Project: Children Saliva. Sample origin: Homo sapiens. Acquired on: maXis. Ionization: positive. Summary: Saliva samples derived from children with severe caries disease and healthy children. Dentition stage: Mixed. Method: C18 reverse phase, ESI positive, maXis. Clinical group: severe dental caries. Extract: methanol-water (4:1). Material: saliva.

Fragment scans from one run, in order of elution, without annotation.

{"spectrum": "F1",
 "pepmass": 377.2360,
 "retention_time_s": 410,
 "data": {"103.0198": 7, "119.0155": 100, "120.0197": 17, "120.9935": 77, "122.9873": 11, "123.0043": 7, "139.0066": 43, "140.0045": 7, "175.0344": 9, "176.0457": 7, "179.0594": 8, "191.0375": 69, "192.0338": 7, "200.9102": 7, "201.0506": 8, "209.0483": 19, "289.1792": 12, "307.1944": 36, "345.1995": 12, "348.2175": 9, "355.7196": 9, "361.3711": 9}}

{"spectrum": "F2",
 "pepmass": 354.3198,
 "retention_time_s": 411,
 "data": {"77.0063": 21, "89.0422": 15, "99.0625": 18, "111.1198": 24, "115.0855": 8, "141.0948": 8, "183.1397": 12, "207.1350": 13, "217.1979": 12, "219.9918": 22, "238.9837": 17, "286.9927": 11, "295.2606": 10, "297.8554": 9, "307.2525": 9, "330.8941": 5, "331.3009": 100, "332.3117": 9, "336.3062": 14, "337.3026": 9, "352.3206": 11, "354.3195": 71}}

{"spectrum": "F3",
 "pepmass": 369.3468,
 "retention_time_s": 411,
 "data": {"114.0927": 48, "131.1266": 33, "203.1183": 26, "204.1431": 6, "205.1534": 10, "219.0901": 21, "222.2033": 7, "264.2519": 26, "276.1003": 15, "295.1981": 28, "305.2068": 27, "310.3153": 21, "315.2214": 20, "324.3571": 23, "329.2380": 23, "333.3133": 20, "335.1328": 10, "353.1945": 35, "353.3306": 26, "369.3523": 100}}

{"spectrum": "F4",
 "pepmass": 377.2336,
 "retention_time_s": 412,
 "data": {"99.1169": 6, "119.0167": 100, "120.0211": 4, "120.9971": 60, "122.9954": 3, "125.1422": 3, "139.0064": 70, "140.0043": 3, "170.2034": 5, "191.0395": 73, "192.0338": 7, "192.0526": 3, "193.0269": 4, "209.0504": 32, "280.8382": 3, "291.2921": 4, "307.1921": 30, "308.1933": 7, "338.0995": 4, "339.1863": 4, "375.3007": 5}}

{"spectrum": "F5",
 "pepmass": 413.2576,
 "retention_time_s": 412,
 "data": {"85.0996": 5, "122.9996": 6, "145.0202": 6, "154.0325": 10, "156.0473": 9, "171.0834": 8, "173.0584": 6, "181.1079": 6, "182.0255": 6, "184.0425": 6, "202.0547": 30, "209.0421": 6, "218.0486": 20, "220.0641": 10, "225.1482": 5, "227.0454": 18, "245.0586": 14, "368.2208": 14, "380.1353": 7, "386.2361": 100, "387.2385": 18, "413.2614": 58}}

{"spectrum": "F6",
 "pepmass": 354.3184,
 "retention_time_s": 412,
 "data": {"77.0062": 34, "99.0670": 27, "131.0839": 25, "140.9254": 18, "146.0749": 22, "147.0867": 33, "159.1281": 32, "177.9524": 28, "181.1169": 28, "187.0323": 24, "213.9740": 27, "276.2734": 36, "283.1699": 25, "290.2512": 25, "308.9231": 19, "324.2187": 19, "331.2990": 100, "332.3007": 30, "333.1925": 23, "336.3198": 38, "337.3190": 19, "349.3221": 23}}

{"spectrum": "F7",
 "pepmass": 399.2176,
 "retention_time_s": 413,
 "data": {"83.0870": 2, "117.9708": 4, "123.1172": 6, "127.9862": 5, "161.9623": 6, "184.0706": 4, "203.0397": 3, "251.0103": 2, "257.2026": 4, "264.2715": 11, "287.0942": 4, "325.1662": 4, "343.1888": 5, "349.1561": 5, "353.2778": 4, "358.2184": 8, "372.2321": 4, "383.2848": 7, "397.1930": 5, "397.2407": 2, "397.2723": 6, "399.2165": 100}}

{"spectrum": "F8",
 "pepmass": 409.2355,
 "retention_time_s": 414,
 "data": {"114.9912": 9, "152.9592": 11, "159.1202": 7, "184.0749": 41, "188.0448": 11, "207.1690": 7, "216.0328": 11, "261.1683": 7, "262.1565": 7, "264.2342": 8, "264.2695": 24, "265.2702": 10, "278.1400": 8, "312.1693": 40, "314.1770": 12, "326.1700": 9, "348.2941": 7, "361.1311": 7, "367.0936": 8, "367.1936": 11, "399.8441": 16, "409.2395": 100}}

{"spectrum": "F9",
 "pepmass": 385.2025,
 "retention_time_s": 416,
 "data": {"116.9712": 21, "129.0565": 19, "132.9904": 16, "133.0312": 14, "184.0723": 21, "196.0952": 20, "198.0636": 13, "210.9942": 11, "243.0766": 15, "246.0059": 15, "250.0099": 16, "255.1673": 17, "281.1680": 10, "285.1016": 14, "303.1844": 19, "320.1464": 16, "326.1992": 11, "362.1746": 14, "363.1456": 13, "368.2689": 18, "383.2161": 11, "385.2026": 100}}

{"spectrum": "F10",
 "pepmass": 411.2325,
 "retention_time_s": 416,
 "data": {"120.9922": 12, "135.0116": 7, "170.0265": 24, "179.0674": 7, "187.1243": 7, "193.0104": 10, "198.0222": 15, "216.0293": 100, "217.0299": 12, "217.0703": 7, "225.0341": 6, "264.2670": 6, "287.1376": 7, "291.1902": 6, "307.1913": 6, "368.9991": 5, "384.2202": 50, "385.2181": 16, "386.2244": 7, "393.2255": 12, "395.6985": 7, "411.2282": 11}}

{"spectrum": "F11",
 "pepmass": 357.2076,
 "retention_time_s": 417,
 "data": {"89.0203": 5, "153.1606": 4, "170.0893": 3, "228.1230": 5, "231.2055": 4, "234.1155": 5, "259.1615": 2, "269.2295": 6, "296.3346": 3, "332.3010": 10, "333.2905": 5, "336.2192": 2, "339.3087": 4, "341.2531": 7, "355.2760": 5, "355.3126": 7, "357.2063": 100}}

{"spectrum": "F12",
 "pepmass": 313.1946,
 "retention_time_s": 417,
 "data": {"83.0853": 14, "84.0891": 16, "95.0443": 10, "99.1156": 4, "102.0020": 13, "113.1287": 11, "117.9913": 37, "119.9821": 14, "123.1143": 12, "125.0546": 12, "145.0050": 100, "163.1108": 12, "225.0373": 14, "237.2323": 12, "243.1114": 8, "266.2535": 7, "286.1852": 11, "288.1968": 10, "289.9969": 11, "296.1440": 11, "313.1913": 42}}

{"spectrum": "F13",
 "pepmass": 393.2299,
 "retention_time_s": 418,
 "data": {"97.0998": 12, "102.9869": 37, "109.0978": 10, "113.0971": 11, "120.9969": 57, "133.0994": 13, "135.0107": 100, "136.0199": 12, "137.0080": 10, "184.0715": 12, "193.0217": 41, "207.0337": 42, "207.1000": 23, "208.1072": 9, "225.0421": 35, "227.0456": 10, "239.0682": 14, "264.2665": 17, "320.1814": 14, "354.1777": 9, "359.2029": 10, "391.3161": 11}}

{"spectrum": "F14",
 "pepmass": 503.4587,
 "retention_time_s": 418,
 "data": {"95.0860": 40, "123.1135": 89, "171.0177": 38, "180.0828": 47, "187.9776": 31, "209.1817": 35, "249.0965": 32, "255.2248": 39, "269.9269": 43, "287.1467": 32, "315.1268": 43, "320.2949": 36, "325.2002": 31, "357.2138": 41, "359.2198": 40, "364.3216": 35, "402.3690": 33, "403.3646": 40, "430.3638": 100, "431.3640": 44, "481.2083": 36, "485.9352": 34}}

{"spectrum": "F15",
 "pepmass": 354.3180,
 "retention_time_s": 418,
 "data": {"77.0052": 16, "97.0996": 14, "109.0985": 15, "129.0824": 14, "131.0880": 13, "140.1134": 18, "147.1051": 10, "149.0256": 12, "169.1894": 17, "193.1942": 8, "217.1977": 13, "229.1949": 18, "299.2760": 17, "308.2957": 13, "312.2748": 11, "314.2962": 10, "331.3020": 95, "332.3045": 11, "335.2946": 57, "338.3595": 11, "352.3102": 44, "354.3207": 100}}

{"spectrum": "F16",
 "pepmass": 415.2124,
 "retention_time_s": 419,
 "data": {"83.0876": 7, "102.9862": 7, "111.0795": 8, "139.0091": 8, "146.1155": 8, "169.1637": 6, "184.0732": 27, "209.0827": 7, "226.1917": 6, "231.0706": 7, "249.0759": 7, "263.1654": 9, "265.2639": 6, "283.2610": 6, "300.3329": 6, "321.3007": 6, "336.2230": 7, "341.2001": 6, "397.3497": 7, "413.2285": 10, "413.3052": 9, "415.2130": 100}}

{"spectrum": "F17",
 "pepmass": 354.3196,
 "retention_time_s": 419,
 "data": {"99.0843": 19, "103.0362": 16, "107.0537": 23, "109.1002": 21, "113.0542": 25, "113.0782": 33, "125.1326": 22, "129.0751": 18, "141.1256": 27, "149.1010": 22, "151.1439": 17, "153.1060": 20, "188.1137": 16, "299.2593": 22, "313.2945": 54, "331.3022": 100, "332.3036": 79, "335.2900": 60, "336.2934": 17, "350.3123": 21, "352.3191": 45, "354.3163": 81}}

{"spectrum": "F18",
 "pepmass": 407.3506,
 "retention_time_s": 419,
 "data": {"171.0119": 9, "173.0013": 12, "184.0719": 100, "185.0788": 9, "201.0556": 11, "264.2637": 37, "265.2706": 12, "320.8466": 10, "351.1017": 7, "351.1745": 11, "359.2670": 8, "365.2595": 9, "367.2260": 10, "368.3933": 14, "375.0109": 12, "390.2756": 9, "391.3199": 8, "398.3484": 23, "398.8365": 16, "399.3470": 10, "400.3577": 6, "405.2757": 15}}

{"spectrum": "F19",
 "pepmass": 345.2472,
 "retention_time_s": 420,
 "data": {"85.0991": 12, "87.0269": 15, "97.1069": 26, "99.1153": 16, "102.9850": 36, "111.1201": 17, "112.1206": 17, "116.0142": 18, "120.9948": 100, "121.0266": 16, "122.9940": 15, "126.1409": 13, "139.1171": 25, "141.1264": 19, "159.0529": 41, "169.2161": 19, "241.2143": 15, "285.2625": 15, "289.1794": 27, "313.0709": 15, "343.2120": 13, "345.2459": 68}}

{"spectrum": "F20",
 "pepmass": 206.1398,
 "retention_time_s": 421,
 "data": {"97.1020": 21, "112.9925": 26, "170.1160": 17, "189.0420": 28, "206.1390": 100}}

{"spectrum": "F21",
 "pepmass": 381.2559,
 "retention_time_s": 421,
 "data": {"96.0390": 28, "125.0734": 27, "172.1136": 23, "179.1084": 46, "193.0260": 34, "211.0639": 28, "223.1303": 36, "304.0874": 45, "321.1951": 35, "327.3416": 29, "341.2111": 30, "351.0186": 27, "367.3005": 32, "379.2371": 28, "379.2822": 18, "381.2607": 100}}

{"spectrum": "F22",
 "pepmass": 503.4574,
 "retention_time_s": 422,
 "data": {"107.9640": 10, "112.1221": 9, "159.0950": 10, "173.0729": 10, "178.0889": 10, "183.1279": 13, "194.0883": 14, "335.2275": 11, "342.2422": 11, "343.2323": 17, "347.2855": 8, "351.0138": 15, "364.3009": 9, "374.3810": 14, "384.3630": 9, "385.2668": 9, "430.3743": 37, "437.3063": 8, "445.9201": 10, "480.2315": 10, "501.3709": 8, "503.4565": 100}}

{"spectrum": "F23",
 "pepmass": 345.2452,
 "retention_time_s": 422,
 "data": {"85.0883": 8, "105.0001": 36, "107.0516": 9, "111.1207": 18, "113.1336": 7, "123.0095": 31, "123.0243": 20, "159.0461": 8, "169.1922": 14, "174.9668": 11, "177.0531": 5, "212.1255": 7, "217.0462": 9, "285.2649": 10, "291.1973": 100, "291.2466": 10, "306.2370": 7, "311.2760": 11, "315.1689": 8, "326.6625": 11, "343.1956": 8, "343.2657": 6}}

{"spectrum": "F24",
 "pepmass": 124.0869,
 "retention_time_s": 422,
 "data": {"105.9529": 9, "124.0884": 100}}

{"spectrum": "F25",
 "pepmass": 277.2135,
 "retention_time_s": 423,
 "data": {"105.0713": 11, "139.0552": 17, "139.9881": 10, "163.0736": 12, "205.1079": 14, "233.2269": 18, "241.0119": 10, "275.2679": 3, "277.2169": 100}}

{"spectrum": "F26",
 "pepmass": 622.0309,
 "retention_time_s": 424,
 "data": {"97.0685": 6, "184.0690": 3, "250.9312": 3, "267.9397": 9, "274.9361": 6, "313.1836": 12, "330.9219": 4, "332.1207": 3, "335.2657": 4, "343.1875": 5, "344.1917": 4, "354.2037": 3, "361.1267": 3, "365.2692": 4, "367.2266": 7, "369.2399": 11, "369.2812": 5, "393.9652": 4, "413.9710": 3, "416.9654": 4, "540.0062": 9, "622.0270": 100}}

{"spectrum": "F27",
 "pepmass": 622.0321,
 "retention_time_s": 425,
 "data": {"229.9184": 10, "254.9465": 6, "274.9413": 5, "300.0699": 6, "305.2384": 6, "309.9583": 11, "311.9594": 10, "329.9532": 6, "343.1883": 13, "367.2335": 9, "368.2268": 8, "369.2065": 10, "369.2476": 11, "369.2859": 9, "370.2481": 12, "393.9669": 9, "455.9881": 11, "456.9675": 5, "477.9993": 8, "540.0228": 7, "618.3812": 6, "622.0297": 100}}

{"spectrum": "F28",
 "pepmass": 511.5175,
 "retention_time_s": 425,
 "data": {"162.0231": 10, "172.0409": 10, "177.9434": 12, "256.2607": 100, "257.2619": 28, "258.2699": 10, "268.2661": 13, "297.2926": 12, "325.0388": 8, "326.0392": 8, "340.1612": 9, "353.2108": 8, "353.2865": 8, "364.2402": 8, "375.2859": 8, "447.2771": 7, "449.2272": 8, "453.2374": 8, "457.2153": 9, "483.2711": 8, "484.3013": 9, "509.3077": 7}}

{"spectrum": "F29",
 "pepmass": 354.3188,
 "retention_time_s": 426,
 "data": {"101.0243": 17, "113.0837": 16, "131.0861": 19, "153.1251": 18, "162.9162": 14, "171.9337": 17, "189.0099": 16, "189.0477": 15, "232.2191": 15, "255.2116": 17, "280.2223": 19, "295.2747": 19, "299.2572": 24, "300.0352": 19, "310.2945": 13, "310.3301": 17, "313.2951": 13, "314.3222": 15, "331.3030": 73, "332.3062": 40, "332.3492": 20, "354.3187": 100}}

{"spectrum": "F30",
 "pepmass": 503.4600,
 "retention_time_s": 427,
 "data": {"123.1155": 25, "124.1262": 4, "133.0866": 7, "139.0730": 3, "212.0789": 4, "235.1874": 4, "237.1336": 4, "273.1660": 3, "300.2343": 3, "360.3626": 5, "364.3257": 10, "366.3420": 9, "422.4707": 4, "430.3620": 17, "431.3675": 14, "432.3832": 37, "433.3799": 5, "460.3260": 3, "468.3474": 3, "501.2784": 4, "501.4372": 4, "503.4537": 100}}

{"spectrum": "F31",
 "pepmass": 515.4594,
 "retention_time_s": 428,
 "data": {"110.0724": 10, "123.1145": 16, "124.1209": 13, "138.0996": 12, "164.0602": 12, "201.1479": 9, "205.1652": 9, "231.2124": 10, "297.1319": 9, "333.0196": 8, "333.1978": 9, "335.2634": 11, "349.2822": 8, "371.9647": 12, "377.3257": 12, "426.3277": 9, "442.3698": 24, "444.3805": 19, "444.4162": 12, "445.3785": 11, "497.2057": 9, "515.4578": 100}}

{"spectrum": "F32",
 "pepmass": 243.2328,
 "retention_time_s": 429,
 "data": {"89.0593": 53, "101.0490": 54, "149.1316": 100, "187.1706": 68, "241.1016": 56}}

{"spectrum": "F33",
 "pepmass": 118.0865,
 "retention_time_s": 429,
 "data": {"116.9708": 11, "117.9584": 7, "118.0869": 100, "118.1094": 10}}

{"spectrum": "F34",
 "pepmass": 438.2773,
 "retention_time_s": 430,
 "data": {"84.0830": 50, "107.9651": 15, "114.0820": 20, "153.0502": 15, "159.0822": 25, "182.0901": 20, "208.0381": 21, "210.0832": 28, "253.1361": 30, "255.1592": 37, "260.1076": 22, "300.2364": 16, "301.1061": 15, "367.2273": 18, "383.0753": 18, "385.8071": 17, "393.2591": 15, "396.2812": 21, "403.1121": 31, "410.2507": 21, "419.2656": 17, "438.2766": 100}}

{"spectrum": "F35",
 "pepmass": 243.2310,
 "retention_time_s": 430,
 "data": {"97.1011": 25, "225.2050": 20, "233.9089": 24, "236.9635": 23, "243.2288": 100}}

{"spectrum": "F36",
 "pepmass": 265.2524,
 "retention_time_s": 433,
 "data": {"81.0679": 15, "97.0973": 20, "99.0792": 20, "137.1310": 18, "216.8865": 12, "227.0417": 16, "227.2481": 5, "234.2180": 11, "244.1647": 23, "247.2504": 25, "263.1585": 22, "265.2499": 100}}

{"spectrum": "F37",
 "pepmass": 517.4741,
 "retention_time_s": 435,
 "data": {"123.1144": 26, "126.0518": 5, "157.0789": 5, "177.1255": 6, "193.1158": 4, "203.0667": 4, "289.1840": 5, "304.2206": 4, "308.1132": 4, "310.9943": 5, "333.3158": 4, "347.1433": 6, "378.3540": 5, "387.2154": 6, "442.3695": 8, "444.3780": 8, "445.3829": 8, "458.2033": 4, "477.0520": 4, "515.2931": 5, "515.4587": 24, "517.4691": 100}}

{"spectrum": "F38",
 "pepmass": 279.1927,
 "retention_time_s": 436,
 "data": {"97.0032": 8, "109.0990": 8, "111.1163": 10, "123.1106": 8, "125.0623": 3, "137.0766": 9, "149.0246": 12, "150.0383": 4, "158.0828": 6, "183.1734": 8, "277.2110": 10, "279.1902": 100}}

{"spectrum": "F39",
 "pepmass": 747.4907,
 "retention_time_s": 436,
 "data": {"184.0746": 4, "254.9974": 3, "329.1767": 18, "385.2371": 100, "386.2401": 24, "387.2416": 5, "388.2489": 3}}

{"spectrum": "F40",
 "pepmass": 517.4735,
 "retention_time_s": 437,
 "data": {"123.1151": 7, "124.1175": 3, "146.9702": 2, "169.1044": 2, "203.0965": 2, "211.9603": 2, "264.2060": 3, "268.2693": 2, "278.2084": 2, "282.2834": 2, "285.2492": 2, "373.2971": 2, "378.3534": 4, "379.2762": 3, "380.3495": 3, "443.3606": 4, "444.3867": 19, "445.3893": 6, "446.3860": 3, "515.3675": 2, "515.4609": 14, "517.4722": 100}}

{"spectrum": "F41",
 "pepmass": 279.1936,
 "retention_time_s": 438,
 "data": {"83.0827": 49, "95.0836": 31, "101.0568": 45, "109.1031": 45, "111.1134": 37, "150.0206": 35, "153.1291": 38, "156.1412": 33, "167.1387": 46, "198.9971": 44, "203.0805": 43, "212.1974": 35, "221.2191": 42, "226.2182": 37, "245.2118": 44, "247.2375": 20, "263.2339": 27, "265.2564": 100, "277.2240": 50}}

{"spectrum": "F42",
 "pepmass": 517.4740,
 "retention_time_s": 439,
 "data": {"123.1195": 6, "176.9876": 2, "179.1026": 2, "193.1954": 2, "215.1738": 2, "248.0784": 3, "258.2207": 3, "278.0483": 2, "303.0226": 2, "334.3157": 3, "377.0330": 2, "378.3399": 4, "379.3372": 4, "399.3612": 3, "420.3642": 2, "442.3620": 2, "444.3849": 20, "445.3835": 9, "446.3924": 4, "515.2943": 4, "515.4557": 10, "517.4738": 100}}

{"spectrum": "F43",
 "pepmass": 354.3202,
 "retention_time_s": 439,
 "data": {"99.0437": 14, "99.0612": 11, "109.1013": 9, "113.0773": 9, "122.0671": 11, "173.0086": 10, "192.1507": 9, "212.2002": 21, "217.2022": 9, "295.2975": 9, "313.3222": 10, "319.2996": 26, "320.3064": 9, "330.8885": 9, "331.3025": 100, "331.3392": 12, "332.3051": 14, "333.8939": 10, "336.3254": 23, "337.2118": 13, "337.3047": 12, "354.3212": 49}}

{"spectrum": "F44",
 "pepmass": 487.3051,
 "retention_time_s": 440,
 "data": {"142.9409": 18, "147.1139": 17, "153.0042": 13, "163.0709": 12, "175.0932": 13, "179.1021": 12, "193.0832": 12, "197.0672": 12, "260.1669": 12, "260.9200": 16, "264.2693": 12, "312.1880": 17, "317.0757": 10, "356.1057": 17, "409.9684": 13, "425.3554": 11, "429.3384": 23, "431.2811": 11, "485.2336": 12, "485.2819": 26, "485.3718": 13, "487.3044": 100}}

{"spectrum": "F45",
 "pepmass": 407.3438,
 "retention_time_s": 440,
 "data": {"85.1004": 12, "96.0917": 8, "105.0069": 12, "120.9966": 18, "124.9983": 7, "184.0730": 100, "185.0799": 10, "189.1608": 8, "264.2670": 62, "264.2944": 8, "265.2669": 22, "299.1634": 9, "321.7487": 11, "356.2787": 10, "360.1181": 15, "361.2777": 15, "362.2808": 9, "365.2029": 8, "366.2422": 8, "391.4569": 7, "398.3385": 19, "399.3431": 8}}

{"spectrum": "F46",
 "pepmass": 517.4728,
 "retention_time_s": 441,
 "data": {"123.1150": 11, "124.1181": 5, "168.0997": 3, "183.1021": 3, "201.1478": 2, "274.1124": 2, "376.3184": 3, "378.3310": 8, "379.3430": 4, "380.3475": 4, "385.1985": 2, "399.2715": 2, "434.8166": 2, "442.3692": 4, "444.3907": 14, "445.2163": 3, "445.3910": 10, "446.3940": 5, "477.3658": 2, "495.3174": 3, "515.4603": 13, "517.4729": 100}}

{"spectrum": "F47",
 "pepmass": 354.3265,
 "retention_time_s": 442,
 "data": {"85.0968": 11, "87.0419": 12, "95.0868": 11, "97.1007": 17, "101.0056": 11, "131.0901": 11, "139.1093": 12, "140.1504": 15, "147.0962": 18, "149.1301": 12, "177.1607": 11, "179.0754": 11, "265.2476": 15, "277.0745": 10, "280.2888": 11, "295.2806": 10, "301.2567": 12, "311.3593": 14, "313.2869": 38, "313.3357": 12, "331.3003": 100, "332.2999": 15}}

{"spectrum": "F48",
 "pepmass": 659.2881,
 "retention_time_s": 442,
 "data": {"139.1088": 19, "178.0283": 21, "184.0778": 25, "207.0969": 13, "228.1155": 11, "284.1211": 17, "307.2939": 11, "343.1893": 12, "355.2369": 15, "357.2665": 14, "375.2473": 14, "377.2773": 14, "379.2741": 12, "408.2953": 11, "472.3113": 14, "559.3717": 21, "597.0048": 14, "615.9352": 11, "616.0281": 15, "655.9977": 12, "657.4133": 11, "659.2900": 100}}

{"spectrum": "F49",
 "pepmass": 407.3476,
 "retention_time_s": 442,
 "data": {"82.0613": 7, "96.0936": 7, "105.0020": 7, "161.1246": 6, "184.0740": 100, "185.0753": 8, "193.1931": 5, "235.0623": 5, "264.2675": 67, "265.2678": 9, "275.8207": 4, "279.1518": 4, "323.2882": 6, "328.2678": 8, "344.1789": 6, "350.7927": 6, "356.7812": 6, "389.3075": 5, "390.2610": 7, "398.3445": 18, "399.3401": 5, "405.3394": 4}}

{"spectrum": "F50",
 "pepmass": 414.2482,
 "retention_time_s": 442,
 "data": {"103.9802": 12, "108.0882": 32, "131.0583": 16, "151.0193": 11, "161.0583": 10, "184.0716": 40, "189.1797": 4, "194.0210": 18, "228.9914": 16, "262.1256": 23, "323.1781": 13, "367.8587": 17, "371.2882": 14, "394.3773": 12, "412.2742": 30, "414.2446": 100}}

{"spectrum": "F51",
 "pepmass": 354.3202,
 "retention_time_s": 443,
 "data": {"99.0644": 12, "113.0782": 12, "139.1515": 19, "152.1131": 10, "153.1590": 12, "161.1299": 14, "171.1311": 15, "221.1904": 10, "263.2354": 10, "297.3107": 15, "301.2554": 13, "313.2896": 24, "314.1788": 52, "315.1833": 13, "321.2041": 11, "331.3029": 50, "331.3467": 10, "331.3867": 10, "332.3075": 29, "335.2956": 10, "352.3680": 12, "354.3214": 100}}

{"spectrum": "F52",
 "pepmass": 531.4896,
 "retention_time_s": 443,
 "data": {"107.0480": 5, "123.1180": 13, "140.0028": 6, "155.1768": 5, "184.0742": 5, "191.1839": 6, "206.1499": 4, "207.1038": 6, "208.1704": 4, "217.1635": 5, "294.2256": 6, "301.8921": 4, "315.1728": 5, "423.3113": 7, "456.3864": 5, "458.3968": 29, "459.4008": 7, "459.4312": 5, "500.3663": 5, "512.3876": 7, "529.3735": 7, "531.4910": 100}}

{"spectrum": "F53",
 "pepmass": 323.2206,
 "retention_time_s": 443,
 "data": {"149.0565": 18, "202.0455": 16, "263.2447": 16, "269.2495": 20, "281.2521": 21, "304.2774": 17, "305.3066": 25, "321.2368": 100}}

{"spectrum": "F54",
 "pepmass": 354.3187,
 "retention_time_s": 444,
 "data": {"81.0677": 8, "97.1041": 9, "99.0432": 12, "99.0597": 15, "113.0784": 13, "128.0953": 8, "135.1172": 10, "143.0802": 9, "164.9169": 10, "171.0664": 12, "210.1131": 8, "251.2805": 8, "295.2314": 9, "313.2962": 24, "314.1813": 15, "314.2946": 14, "315.3051": 8, "331.3014": 100, "332.3051": 25, "335.2954": 10, "340.1932": 9, "352.2867": 8}}

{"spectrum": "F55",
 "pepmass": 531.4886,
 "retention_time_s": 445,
 "data": {"121.0979": 11, "123.1144": 7, "169.0096": 7, "173.1253": 10, "177.0861": 23, "207.1062": 12, "208.0549": 10, "229.1161": 7, "253.1503": 8, "272.1774": 9, "283.1511": 18, "384.3541": 7, "396.2875": 8, "403.3462": 6, "456.3881": 6, "458.4057": 22, "459.4027": 6, "465.2346": 6, "499.3662": 12, "529.2660": 9, "529.3834": 6, "531.4949": 100}}

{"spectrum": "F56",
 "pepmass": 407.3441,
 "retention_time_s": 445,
 "data": {"86.0985": 7, "97.1063": 6, "184.0726": 100, "185.0743": 6, "195.0977": 5, "195.1740": 6, "207.1748": 5, "225.1220": 6, "264.2691": 35, "265.2685": 6, "333.9333": 5, "363.2390": 6, "368.3694": 5, "371.3260": 8, "380.2707": 7, "384.2523": 5, "390.1351": 6, "398.3427": 12, "399.3488": 6, "405.2919": 5, "405.3312": 20, "407.3436": 14}}

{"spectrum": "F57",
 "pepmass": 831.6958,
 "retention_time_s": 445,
 "data": {"184.0735": 100, "185.0772": 9, "186.0779": 4, "231.0608": 4, "367.1937": 3, "395.2642": 4, "467.3351": 3, "497.3567": 4, "513.3746": 3, "535.2109": 3, "561.3818": 3, "619.2661": 4, "675.4890": 4, "788.2257": 3, "829.4512": 5, "829.6839": 11, "831.7026": 55}}

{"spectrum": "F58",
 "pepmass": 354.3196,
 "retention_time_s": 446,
 "data": {"95.0283": 12, "101.0444": 12, "111.0647": 11, "111.1173": 10, "129.0903": 10, "131.0888": 17, "141.1599": 13, "155.1556": 12, "195.2157": 10, "239.2002": 8, "279.2229": 13, "285.2194": 12, "295.2771": 24, "313.2969": 16, "314.9991": 9, "331.3035": 75, "332.2181": 17, "332.3066": 32, "337.3199": 15, "350.9273": 11, "352.3536": 12, "354.3186": 100}}

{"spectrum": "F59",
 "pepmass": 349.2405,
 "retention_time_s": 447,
 "data": {"102.9867": 50, "120.9935": 100, "121.0410": 32, "121.9950": 93, "139.0045": 33, "163.0396": 56, "221.2059": 26, "226.0886": 28, "228.9929": 23, "289.1485": 24, "291.2796": 27, "307.1996": 40, "308.1954": 36, "312.2730": 21, "329.2772": 4, "332.2337": 16, "347.2907": 39, "349.2421": 12}}

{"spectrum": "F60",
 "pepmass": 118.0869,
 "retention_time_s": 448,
 "data": {"117.0666": 11, "117.9545": 1, "118.0856": 100, "118.1174": 8}}

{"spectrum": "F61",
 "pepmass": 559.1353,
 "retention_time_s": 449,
 "data": {"207.1362": 3, "223.0596": 4, "225.0711": 3, "227.0313": 3, "233.1658": 3, "235.0951": 3, "253.1588": 3, "280.0838": 3, "283.0494": 3, "298.0919": 3, "302.0637": 4, "313.2892": 3, "344.0170": 4, "357.0678": 10, "372.0961": 5, "373.1037": 7, "375.3169": 3, "401.2872": 3, "431.6641": 3, "523.1498": 3, "557.3123": 4, "559.1296": 100}}

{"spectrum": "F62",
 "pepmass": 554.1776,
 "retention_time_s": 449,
 "data": {"207.0308": 21, "223.0618": 40, "224.0654": 14, "225.0355": 8, "248.9867": 5, "266.9951": 21, "281.0514": 17, "285.0121": 24, "297.0870": 10, "299.0598": 32, "301.0670": 5, "355.0708": 56, "356.0683": 22, "357.0674": 10, "371.0994": 100, "372.0984": 35, "373.0968": 15, "429.0931": 6, "445.1198": 15, "447.1175": 5, "503.1156": 7, "505.1049": 5}}

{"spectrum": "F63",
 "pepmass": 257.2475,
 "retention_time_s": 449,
 "data": {"99.1160": 33, "131.1048": 25, "257.2448": 100}}
